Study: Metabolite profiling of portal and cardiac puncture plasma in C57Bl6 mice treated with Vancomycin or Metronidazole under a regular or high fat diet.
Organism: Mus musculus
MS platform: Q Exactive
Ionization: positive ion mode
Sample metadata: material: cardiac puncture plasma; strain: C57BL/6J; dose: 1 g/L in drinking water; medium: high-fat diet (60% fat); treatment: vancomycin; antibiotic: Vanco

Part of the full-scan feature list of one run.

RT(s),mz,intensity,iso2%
311,300.199,2.3e6,-
311,544.384,3.6e5,-
312,298.112,1.2e6,-
312,283.173,1.1e6,-
312,81.025,4.2e5,-
312,342.136,3.0e5,-
312,280.148,8.6e5,-
312,103.050,3.3e5,-
312,74.096,1.8e6,-
312,166.071,4.5e5,-
312,682.477,2.9e5,-
312,235.091,2.5e5,-
312,544.886,2.2e5,-
312,358.241,1.8e5,-
312,258.076,4.8e5,-
313,320.094,3.7e5,-
313,653.959,2.9e5,-
314,158.026,1.2e6,-
314,273.046,5.9e5,-
314,653.458,4.0e5,-
314,114.065,1.8e5,-
315,624.437,4.4e5,-
315,74.096,1.9e6,-
315,238.092,3.9e5,-
315,505.386,2.0e5,-
316,260.073,1.0e6,-
316,130.060,4.7e5,-
316,733.511,1.9e5,-
316,140.999,4.2e5,-
316,624.938,3.1e5,-
316,162.075,1.2e6,-
316,342.137,6.9e5,-
316,364.118,5.3e5,-
316,132.076,4.3e5,-
316,180.086,3.7e5,-
316,515.363,2.2e5,-
318,595.417,3.8e5,-
318,257.111,3.4e5,-
318,100.075,2.3e5,-
319,704.491,2.6e5,-
319,240.179,3.7e5,-
319,233.062,1.2e6,-
319,80.020,9.9e5,-
319,114.091,2.2e5,-
320,296.043,2.2e5,-
320,550.625,1.1e6,8
320,529.043,1.9e5,-
321,214.084,2.0e5,-
321,79.018,8.1e5,-
321,675.470,3.3e5,-
321,522.594,2.7e5,-
322,162.075,8.2e5,-
322,342.137,4.9e5,-
322,364.118,4.0e5,-
322,132.076,3.8e5,-
322,79.018,3.1e5,-
322,173.077,2.7e5,-
322,566.396,2.6e5,-
323,74.096,2.2e6,-
323,211.043,3.3e5,-
323,196.153,3.1e5,-
323,190.049,1.2e6,-
323,646.450,3.6e5,-
324,527.400,2.3e5,-
324,144.981,7.3e5,-
324,220.062,2.6e5,-
324,306.078,2.1e5,-
324,122.096,3.5e5,-
324,646.952,2.5e5,-
325,223.987,2.8e5,-
325,509.696,2.4e5,-
325,727.005,1.7e5,-
325,130.158,1.2e6,-
325,337.271,2.4e5,-
325,268.102,2.0e5,-
325,244.060,1.7e5,-
325,162.075,7.5e5,-
325,364.118,5.0e5,-
325,132.076,4.2e5,-
325,342.137,4.1e5,-
325,180.086,2.3e5,-
325,130.049,1.9e5,-
326,203.034,4.1e5,-
326,245.081,3.8e5,-
326,726.504,2.4e5,-
327,216.084,7.6e5,-
327,183.112,6.5e5,-
327,617.429,3.9e5,-
327,219.009,2.6e5,-
327,205.067,1.7e6,-
327,226.109,3.8e5,-
327,465.166,2.7e5,-
327,543.718,1.9e5,-
327,120.011,1.9e5,-
327,537.376,1.9e5,-
327,155.053,9.2e5,-
327,260.051,2.0e5,-
328,80.020,5.8e5,-
328,248.062,3.3e5,-
328,697.483,2.7e5,-
329,80.024,1.6e6,-
329,708.141,1.6e6,18
329,181.052,8.9e5,-
329,204.085,1.2e6,-
329,222.096,9.4e5,-
329,80.020,5.7e5,-
329,312.128,4.3e5,-
329,133.071,1.7e5,-
329,138.054,1.9e5,-
329,342.137,2.3e5,-
330,697.985,2.1e5,-
330,226.081,1.2e6,-
330,780.581,8.3e5,-
330,774.536,1.6e6,-
330,80.024,1.4e6,-
330,86.282,2.1e5,-
330,112.050,2.0e5,-
330,762.572,2.0e5,19
330,772.520,1.9e5,-
331,215.092,1.8e6,-
331,83.060,7.2e5,-
331,140.106,2.5e5,-
331,325.355,2.2e5,-
331,588.409,2.2e5,-
331,762.535,1.9e5,-
331,524.371,2.1e5,-
332,83.168,2.3e5,-
332,367.235,1.7e5,-
333,668.463,3.0e5,-
333,549.413,2.4e5,-
333,327.199,2.2e5,-
333,792.546,2.4e6,15
333,344.225,1.8e6,3
333,790.530,1.5e6,-
333,724.521,2.7e6,-
333,360.336,1.1e6,3
333,80.020,4.5e5,-
333,85.392,1.8e5,-
334,766.529,2.8e6,-
334,136.061,2.2e6,-
334,782.598,8.9e5,-
334,428.246,2.7e5,-
334,387.355,1.9e5,-
334,391.281,2.2e5,-
334,505.024,1.9e5,-
334,385.086,2.1e6,10
334,362.333,4.1e5,-
334,214.084,1.9e5,-
335,388.391,4.6e5,-
335,85.392,2.7e5,-
335,267.153,6.6e5,-
335,84.945,2.7e5,-
335,762.499,2.2e5,-
335,754.567,2.3e6,15
335,750.536,2.2e6,-
335,186.075,3.8e5,-
335,719.495,1.7e5,-
336,126.054,1.8e5,-
336,728.552,8.6e5,-
336,639.442,2.7e5,-
336,342.370,2.5e5,-
336,738.500,2.2e5,-
337,474.202,1.9e5,-
337,719.998,1.8e5,-
337,726.536,6.2e5,-
337,771.560,2.5e5,-
337,332.307,3.0e5,33
337,539.046,1.9e5,-
337,610.421,1.7e5,-
338,700.521,8.2e5,-
338,307.163,1.9e5,-
338,745.490,2.8e5,-
338,758.597,4.4e5,-
338,276.068,9.7e5,-
338,82.726,2.9e5,-
338,82.724,1.9e5,-
339,185.127,5.8e5,-
339,366.289,5.6e5,35
339,690.475,2.1e5,-
340,173.091,2.2e5,-
340,79.018,3.9e5,-
340,581.329,1.7e5,-
340,730.568,1.3e6,-
340,348.323,2.1e5,-
340,730.531,1.8e5,21
340,342.137,1.7e5,-
340,132.076,2.6e5,-
340,520.034,2.1e5,-
340,539.381,1.7e5,-
341,732.582,5.3e5,14
341,677.241,3.8e5,-
341,519.699,2.5e5,-
341,135.101,2.2e5,-
341,714.501,1.9e5,-
341,690.976,1.9e5,-
341,428.186,1.8e5,-
341,270.313,5.2e5,-
341,226.142,2.9e5,-
342,702.536,3.0e5,-
342,704.552,2.7e5,14
